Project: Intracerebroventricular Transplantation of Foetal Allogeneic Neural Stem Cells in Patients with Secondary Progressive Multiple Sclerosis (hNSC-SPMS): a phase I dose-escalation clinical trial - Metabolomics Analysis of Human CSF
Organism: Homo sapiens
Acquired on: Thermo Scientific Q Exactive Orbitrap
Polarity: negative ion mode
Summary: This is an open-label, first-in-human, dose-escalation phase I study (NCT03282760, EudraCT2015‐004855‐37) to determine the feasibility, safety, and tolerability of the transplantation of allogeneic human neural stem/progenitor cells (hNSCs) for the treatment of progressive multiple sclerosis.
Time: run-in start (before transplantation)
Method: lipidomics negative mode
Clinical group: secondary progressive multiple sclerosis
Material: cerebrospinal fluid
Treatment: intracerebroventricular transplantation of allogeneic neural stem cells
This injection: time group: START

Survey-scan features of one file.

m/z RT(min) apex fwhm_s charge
381.3742 3.46 3.4e4 5 -
361.0123 3.46 1.8e4 24 -
475.3841 3.46 1.5e4 5 -
209.0929 3.46 1.4e4 57 -
894.6226 3.46 1.3e4 3 -
311.0997 3.46 1.2e4 19 -
160.0970 3.46 1.2e4 6 -
844.6082 3.46 1.1e5 5 1
847.5813 3.46 1.8e4 4 -
820.5642 3.46 1.6e4 3 -
1027.1634 3.47 4.2e4 16 -
830.5927 3.47 1.6e4 3 -
1190.2835 3.48 2.7e4 2 1
1164.2643 3.48 1.8e4 2 1
243.9531 3.48 1.6e4 34 -
596.1015 3.48 1.2e4 20 -
833.6106 3.48 1.1e4 2 -
156.9801 3.48 1.0e4 6 -
519.3910 3.48 5.4e4 16 -
774.5451 3.48 3.4e4 4 1
968.1929 3.48 2.8e4 12 -
1117.2123 3.48 1.8e4 11 -
1163.2640 3.48 1.3e4 2 -
330.9838 3.48 1.2e4 13 -
220.1092 3.48 1.2e4 8 -
441.0180 3.48 1.2e4 6 -
231.1432 3.48 1.1e4 4 -
205.0978 3.48 1.1e4 21 -
534.4093 3.49 1.0e5 21 1
870.6224 3.49 5.1e4 6 1
802.5980 3.49 4.9e4 3 1
511.3587 3.49 2.1e4 11 -
223.1085 3.49 1.2e4 18 -
804.6127 3.50 3.6e4 4 1
394.9818 3.50 1.1e4 12 -
593.3734 3.50 3.8e4 20 1
750.5451 3.50 3.0e4 4 1
188.0824 3.50 1.5e4 16 -
279.1718 3.50 1.2e4 11 -
203.9904 3.50 9.6e3 5 -
